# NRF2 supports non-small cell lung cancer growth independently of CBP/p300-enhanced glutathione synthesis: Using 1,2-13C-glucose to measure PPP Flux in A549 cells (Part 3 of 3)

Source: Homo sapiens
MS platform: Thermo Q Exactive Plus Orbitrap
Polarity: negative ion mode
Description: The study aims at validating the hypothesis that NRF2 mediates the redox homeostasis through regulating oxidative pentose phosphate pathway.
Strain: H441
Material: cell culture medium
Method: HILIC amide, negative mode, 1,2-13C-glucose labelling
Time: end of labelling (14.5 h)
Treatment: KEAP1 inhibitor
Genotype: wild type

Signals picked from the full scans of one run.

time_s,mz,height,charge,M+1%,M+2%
214,150.048,1.3e5,-,-,-
214,87.035,1.2e5,-,-,-
214,151.051,1.2e5,-,-,-
214,169.086,8.6e4,-,-,-
214,145.041,9.0e5,-,-,-
214,179.055,5.7e5,1,11,-
214,103.030,4.1e5,-,-,-
214,133.041,2.9e5,-,-,-
214,86.032,1.7e5,-,-,-
214,97.019,1.4e5,-,-,-
214,114.027,1.4e5,-,-,-
214,127.030,1.2e5,-,-,-
214,143.034,1.1e5,-,-,-
214,72.016,1.1e5,-,-,-
214,239.077,8.8e4,-,-,-
214,395.049,7.8e4,-,-,-
214,114.055,6.6e5,-,-,-
214,73.019,6.5e5,-,-,-
214,280.988,4.5e5,-,-,-
214,121.041,3.3e5,-,-,-
214,223.073,1.0e5,-,-,-
214,371.119,8.3e4,-,-,-
214,117.018,8.0e5,1,8,8
214,87.007,2.8e5,-,-,-
214,224.068,2.5e5,-,-,-
214,248.846,1.8e5,-,-,-
214,116.042,1.2e5,-,-,-
214,263.985,9.1e4,-,-,-
214,168.088,7.4e4,-,-,-
215,224.073,4.0e5,-,-,-
215,246.121,2.3e5,-,-,-
215,157.050,1.6e5,-,-,-
215,105.018,1.4e5,-,-,-
215,167.082,1.1e5,-,-,-
215,255.063,8.5e4,-,-,-
215,116.933,2.9e5,-,-,-
215,124.065,2.8e5,-,-,-
215,189.050,2.1e5,-,-,-
215,240.099,1.2e5,-,-,-
215,183.066,1.2e5,-,-,-
215,286.025,8.6e4,-,-,-
215,73.025,8.3e4,-,-,-
215,186.099,8.4e5,-,-,-
215,117.018,8.3e5,-,-,-
215,117.048,1.6e5,-,-,-
215,92.042,1.0e5,-,-,-
215,222.076,1.2e6,-,-,-
215,85.003,1.2e5,-,-,-
215,93.048,1.0e5,-,-,-
215,181.034,7.6e4,-,-,-
216,218.998,1.3e5,-,-,-
216,255.196,8.8e4,-,-,-
216,300.009,1.1e5,-,-,-
216,95.979,1.0e5,-,-,-
217,116.933,2.8e5,-,-,-
217,286.912,2.0e5,-,-,-
217,217.106,8.7e4,-,-,-
217,185.081,7.5e4,-,-,-
217,314.930,3.4e5,-,-,-
217,292.946,2.3e5,-,-,-
217,217.011,2.1e5,-,-,-
217,216.992,1.2e5,-,-,-
217,292.891,1.2e5,-,-,-
217,314.980,8.9e4,-,-,-
217,125.899,2.3e5,-,-,-
217,179.539,1.2e5,-,-,-
217,116.971,8.0e4,-,-,-
218,99.924,2.3e5,-,-,-
218,148.969,1.5e5,-,-,-
218,288.909,1.2e5,-,-,-
218,254.961,1.1e5,-,-,-
218,131.070,1.0e5,-,-,-
218,193.921,8.7e4,-,-,-
218,433.067,8.6e4,-,-,-
218,157.544,7.6e4,-,-,-
218,232.924,7.0e5,-,-,-
218,342.062,5.1e5,-,-,-
218,134.046,5.0e5,-,-,-
218,201.534,3.3e5,2,28,-
218,141.021,2.5e5,-,-,-
218,404.077,2.3e5,-,-,-
218,315.928,1.2e5,-,-,-
218,432.083,1.1e5,-,-,-
218,171.065,5.3e5,1,13,-
218,125.899,1.6e5,-,-,-
218,129.055,4.3e5,-,-,-
218,119.946,1.8e5,-,-,-
219,173.081,2.0e5,-,-,-
219,141.010,2.0e5,-,-,-
219,116.923,1.0e5,-,-,-
219,152.999,7.6e4,-,-,-
219,249.099,1.7e5,-,-,-
219,199.133,1.5e5,-,-,-
219,343.065,1.2e5,-,-,-
219,137.026,7.3e4,-,-,-
219,141.070,2.3e5,-,-,-
219,125.899,1.9e5,-,-,-
219,141.023,9.8e4,-,-,-
219,122.023,8.6e4,-,-,-
220,124.000,6.7e5,-,-,-
